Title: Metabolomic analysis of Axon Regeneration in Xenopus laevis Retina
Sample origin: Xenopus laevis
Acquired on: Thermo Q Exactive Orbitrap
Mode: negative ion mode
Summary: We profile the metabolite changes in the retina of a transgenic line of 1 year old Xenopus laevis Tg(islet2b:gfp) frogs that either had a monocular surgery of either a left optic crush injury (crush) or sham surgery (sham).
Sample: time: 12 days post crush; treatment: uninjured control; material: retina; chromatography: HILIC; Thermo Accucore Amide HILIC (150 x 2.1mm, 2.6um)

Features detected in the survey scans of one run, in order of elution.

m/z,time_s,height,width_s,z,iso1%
158.846,701,2.1e4,5,-,-
102.956,701,2.0e4,3,-,-
127.000,701,1.6e4,4,-,-
187.860,701,1.4e4,4,-,-
94.989,701,1.3e4,6,-,-
218.093,701,1.2e4,6,-,-
248.960,701,9.9e3,4,-,-
128.959,701,9.6e3,4,-,-
189.857,701,9.2e3,3,-,-
94.924,701,4.7e3,5,-,-
140.985,701,4.2e3,10,-,-
202.987,701,4.0e3,4,-,-
193.815,705,9.3e3,5,-,-
80.974,706,7.0e4,5,-,-
210.061,706,4.6e4,3,-,-
84.950,706,3.7e4,6,-,-
212.979,706,3.4e4,3,-,-
188.897,706,8.0e3,5,-,-
132.867,708,6.5e4,5,-,-
134.864,708,4.4e4,5,-,-
158.846,708,3.1e4,4,-,-
134.865,708,2.9e4,5,-,-
127.000,708,2.7e4,4,-,-
170.870,708,2.3e4,7,-,-
187.860,708,2.2e4,4,-,-
136.862,708,1.9e4,5,-,-
189.857,708,1.5e4,4,-,-
248.960,708,1.4e4,4,-,-
134.894,708,1.4e4,4,-,-
172.867,708,1.3e4,10,-,-
170.943,708,1.1e4,8,-,-
184.886,708,1.0e4,13,-,-
107.993,708,9.9e3,6,-,-
257.819,708,8.6e3,18,-,-
136.861,708,8.2e3,6,-,-
119.946,708,7.4e3,5,-,-
186.883,708,5.9e3,6,-,-
238.932,708,5.7e3,6,-,-
218.959,708,5.4e3,10,-,-
172.941,708,5.0e3,20,-,-
316.948,708,4.5e3,6,-,-
146.938,708,4.3e3,6,-,-
126.880,708,3.8e3,6,-,-
116.971,708,3.7e3,6,-,-
214.135,709,3.2e4,7,-,-
186.103,709,2.7e4,7,-,-
91.004,710,8.0e3,4,-,-
156.056,711,5.0e3,8,-,-
212.979,713,3.8e4,7,-,-
173.084,713,1.4e4,9,-,-
144.991,713,1.3e4,9,-,-
248.973,713,3.6e3,17,-,-
172.083,714,1.0e4,6,-,-
105.959,714,9.8e3,19,-,-
135.970,714,9.4e3,27,-,-
190.894,714,7.4e3,17,-,-
162.902,714,7.2e3,52,-,-
136.891,714,6.2e3,6,-,-
167.836,714,4.2e3,14,-,-
270.065,714,4.1e3,41,-,-
214.135,715,4.1e4,20,-,-
186.103,715,3.8e4,9,-,-
158.990,715,3.4e4,13,-,-
200.119,715,3.3e4,17,-,-
193.815,715,2.1e4,6,-,-
134.894,715,1.7e4,12,-,-
257.053,715,1.5e4,47,-,-
172.084,715,1.1e4,7,-,-
312.973,715,1.0e4,48,-,-
172.091,715,9.5e3,47,-,-
311.169,715,7.9e3,46,-,-
298.097,715,7.0e3,47,1,12
182.988,715,6.4e3,12,-,-
156.056,715,5.9e3,6,-,-
258.047,716,4.5e4,47,-,-
194.988,716,1.4e4,23,-,-
136.862,717,2.8e4,7,-,-
127.000,717,2.0e4,7,-,-
248.961,717,9.9e3,7,-,-
155.873,717,8.6e3,4,-,-
144.991,718,1.3e4,6,-,-
117.019,718,5.2e3,5,-,-
178.977,719,7.3e3,18,-,-
82.971,720,6.5e4,21,-,-
134.864,720,6.2e4,4,-,-
187.860,720,5.2e4,4,-,-
119.034,720,4.9e4,4,-,-
170.870,720,3.8e4,7,-,-
204.944,720,3.6e4,9,-,-
128.959,720,2.6e4,4,-,-
94.989,720,2.6e4,5,-,-
102.956,720,2.5e4,5,-,-
180.972,720,2.5e4,6,-,-
107.993,720,2.0e4,6,-,-
174.955,720,1.9e4,5,-,-
91.004,720,1.7e4,7,-,-
136.861,720,1.2e4,4,-,-
96.986,720,9.0e3,5,-,-
258.916,720,8.0e3,9,-,-
138.859,720,5.3e3,9,-,-
114.016,720,5.3e3,21,-,-
137.008,720,4.7e3,9,-,-
91.005,720,4.3e3,3,-,-
316.948,720,3.8e3,7,-,-
160.843,722,6.7e3,7,-,-
158.990,723,3.4e4,5,-,-
186.103,724,2.9e4,4,-,-
134.894,725,1.5e4,7,-,-
144.991,725,1.5e4,6,-,-
132.867,727,5.8e4,3,-,-
119.034,727,3.1e4,4,-,-
105.959,728,9.3e3,16,-,-
186.103,729,3.8e4,5,-,-
128.959,729,2.2e4,8,-,-
107.993,729,2.1e4,8,-,-
180.972,729,1.7e4,5,-,-
126.935,729,1.6e4,29,-,-
148.006,729,1.3e4,46,-,-
184.886,729,1.2e4,7,-,-
88.003,729,5.8e3,16,-,-
136.891,729,5.2e3,15,-,-
135.019,729,4.2e3,47,-,-
130.956,729,3.9e3,7,-,-
135.029,729,3.6e3,13,-,-
158.990,730,4.2e4,7,1,5
262.976,730,1.0e4,28,-,-
498.280,730,5.7e3,23,-,-
219.090,730,3.7e3,37,-,-
178.977,731,1.2e4,13,-,-
362.970,731,8.7e3,48,-,-
187.860,733,6.1e4,5,-,-
134.865,733,6.0e4,4,-,-
212.979,733,5.4e4,21,1,6
136.862,733,4.3e4,4,-,-
189.858,733,4.2e4,8,-,-
158.846,733,4.2e4,4,-,-
190.928,733,3.5e4,7,-,-
127.000,733,1.8e4,4,-,-
136.861,733,1.5e4,4,-,-
161.842,733,1.4e4,9,-,-
155.873,733,1.1e4,4,-,-
174.955,733,1.0e4,13,-,-
248.961,733,1.0e4,4,-,-
182.988,733,8.9e3,10,-,-
129.975,733,6.3e3,12,-,-
119.946,733,4.2e3,10,-,-
284.081,733,4.1e3,38,-,-
142.896,733,4.1e3,9,-,-
244.985,735,3.3e4,47,1,6
193.815,735,3.2e4,37,-,-
219.097,735,2.9e4,45,-,-
344.979,735,2.0e4,48,-,-
259.050,735,5.8e3,38,-,-
162.982,736,3.4e4,46,1,4
228.994,736,1.8e4,13,-,-
168.989,736,1.2e4,48,-,-
128.932,736,1.1e4,29,-,-
260.141,736,8.7e3,45,1,20
258.985,736,5.7e3,21,-,-
345.183,736,5.3e3,21,-,-
231.071,736,5.1e3,51,-,-
156.056,737,7.4e3,18,-,-
153.991,737,5.4e3,36,-,-
438.243,737,5.1e3,31,-,-
212.979,738,6.2e4,18,-,-
158.990,738,4.6e4,13,-,-
214.135,738,4.6e4,14,-,-
186.103,738,3.7e4,13,-,-
421.227,738,1.8e4,48,1,25
172.083,738,1.3e4,24,-,-
236.087,738,1.0e4,46,-,-
386.075,738,1.0e4,45,-,-
287.084,738,1.0e4,35,-,-
391.189,738,9.1e3,43,1,28
265.148,738,8.1e3,48,-,-
418.081,738,4.9e3,26,-,-
336.078,738,4.7e3,37,-,-
230.007,738,4.3e3,8,-,-
252.109,738,4.0e3,10,-,-
484.264,738,3.7e3,44,-,-
118.004,738,3.7e3,32,-,-
300.031,738,3.7e3,20,-,-
134.894,739,2.9e4,10,-,-
144.991,739,1.9e4,18,-,-
68.994,739,1.4e4,41,-,-
294.982,739,1.0e4,48,-,-
325.184,739,1.0e4,45,1,23
232.109,739,9.1e3,26,-,-
110.999,739,5.3e3,32,-,-
150.888,739,5.3e3,5,-,-
178.977,740,1.1e4,18,-,-
187.860,741,6.8e4,4,-,-
136.862,741,5.3e4,4,-,-
158.846,741,4.2e4,4,-,-
189.857,741,4.0e4,8,-,-
204.944,741,3.8e4,12,-,-
170.870,741,3.2e4,8,-,-
180.972,741,3.1e4,5,-,-
119.034,741,2.7e4,4,-,-
127.000,741,2.5e4,4,-,-
